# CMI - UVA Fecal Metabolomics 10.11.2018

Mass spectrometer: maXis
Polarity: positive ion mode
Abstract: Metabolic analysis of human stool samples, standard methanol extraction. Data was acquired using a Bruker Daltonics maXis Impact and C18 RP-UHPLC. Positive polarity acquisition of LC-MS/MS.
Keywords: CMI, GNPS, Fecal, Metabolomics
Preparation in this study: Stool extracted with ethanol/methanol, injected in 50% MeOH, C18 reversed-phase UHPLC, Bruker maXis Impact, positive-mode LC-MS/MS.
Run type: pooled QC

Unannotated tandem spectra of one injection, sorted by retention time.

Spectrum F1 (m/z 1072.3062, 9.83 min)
167.0694:18 225.0444:34 226.0494:15 267.0013:39 269.0014:22 281.0510:40 285.0145:47 299.0623:100 300.0623:19 301.0603:20 341.0123:15 355.0718:85 357.0696:16 359.0315:41 360.0266:25 361.0281:18 371.1049:98 372.1099:30 373.0974:20 429.0849:15 445.1165:49 446.1228:21

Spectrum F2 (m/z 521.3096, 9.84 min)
91.0560:5 95.0860:7 132.0906:4 149.0447:15 174.8612:4 193.0095:4 207.0319:8 223.0647:19 225.0442:21 226.0463:5 227.0250:6 248.9955:4 265.0162:5 276.8545:4 282.0635:5 299.0626:22 300.0490:7 301.0695:4 311.1684:5 393.3125:4 505.2566:4 521.3079:100

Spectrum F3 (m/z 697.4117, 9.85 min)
90.0525:7 118.9999:5 145.1166:4 145.9072:4 151.0876:6 156.0234:4 173.0054:6 190.9044:10 207.0316:4 225.0465:5 229.0070:4 269.0766:8 359.1436:4 376.1783:6 387.1628:5 433.2612:5 491.1790:4 529.8617:5 651.9770:4 655.5639:5 694.4367:7 697.4132:100

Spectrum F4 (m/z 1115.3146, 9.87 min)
149.0458:28 207.0338:63 221.0916:22 229.0172:28 239.0941:26 266.9979:61 285.0076:68 287.0011:24 296.1128:23 299.0624:100 355.0682:51 356.0699:32 359.0306:28 371.1030:88 372.1000:48 373.0829:32 429.0992:47 445.1254:48 446.1257:50 503.1129:49 504.0934:24 519.1500:22

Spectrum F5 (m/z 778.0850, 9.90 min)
122.9937:4 153.0025:4 205.9301:6 225.9292:10 243.9460:4 244.9209:4 245.9361:6 246.9217:5 317.9381:10 320.9286:4 337.9428:6 355.9647:4 429.9440:5 430.9495:4 541.9590:5 561.9606:6 693.9321:8 693.9938:100 694.9953:13 736.0376:32 737.0330:5 778.0858:6

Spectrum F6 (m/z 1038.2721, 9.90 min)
149.0439:96 151.0447:17 207.0368:21 221.0842:23 225.0427:28 239.0972:82 241.0931:20 266.9984:24 281.0498:22 285.0078:18 299.0625:100 326.9808:20 344.9778:23 355.0713:78 356.0687:33 359.0298:49 360.0277:18 361.0319:16 429.0902:27 431.0893:18 503.1108:38 504.1165:24

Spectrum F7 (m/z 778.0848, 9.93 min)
101.0705:2 111.9754:2 188.9800:2 205.9260:2 216.9519:3 226.9207:3 243.9424:3 244.9286:4 299.9148:2 389.9208:2 409.9529:3 411.9249:3 429.9481:2 469.9547:2 561.9789:5 605.5636:2 693.9936:100 694.9976:11 695.9933:3 736.0403:18 737.0361:3 738.0361:3

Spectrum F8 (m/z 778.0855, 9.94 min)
164.9615:3 165.9429:3 205.1399:3 215.9689:4 222.9174:3 225.9303:7 234.9661:4 243.9426:7 245.9332:4 246.9230:3 271.1551:3 289.9443:3 297.9303:4 307.1526:3 415.8385:3 429.9433:4 449.9561:4 693.9909:100 694.9983:18 736.0408:14 737.0285:3 775.5505:5

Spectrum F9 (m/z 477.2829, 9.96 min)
80.9463:6 82.9397:6 101.0640:5 113.0561:6 123.0442:4 125.0594:6 148.9364:6 158.0916:5 171.0334:6 177.0712:4 185.0429:4 193.0071:5 199.0593:5 295.2353:4 316.1866:4 339.2321:5 342.7699:5 366.9019:5 403.1591:4 416.2485:6 433.0197:5 477.2861:100

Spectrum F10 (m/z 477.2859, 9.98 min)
80.9507:92 138.9040:46 139.1472:80 140.9059:72 157.0905:43 163.1108:63 169.0333:49 184.0741:49 190.9106:68 199.0572:48 227.0889:68 235.0934:46 245.8383:46 251.0425:100 258.0625:52 261.8869:52 286.9609:66 359.1795:48 413.9906:62 437.1013:54 463.2505:49 475.3038:46

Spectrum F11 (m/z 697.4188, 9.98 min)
80.9442:3 87.0433:3 177.9911:3 190.9027:25 191.9090:5 197.0804:4 203.0592:3 205.0460:3 208.9180:5 209.0792:4 299.0550:3 305.1459:3 343.1470:3 345.0393:3 426.8739:3 430.9987:3 473.1296:3 531.3438:4 538.2527:3 694.4533:3 695.5346:3 697.4156:100

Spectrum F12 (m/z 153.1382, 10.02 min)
81.0020:3 92.9064:4 110.0760:4 119.9721:5 123.0606:4 123.9650:3 130.9588:3 139.1016:4 140.9860:2 142.1211:7 149.0093:3 153.1385:100
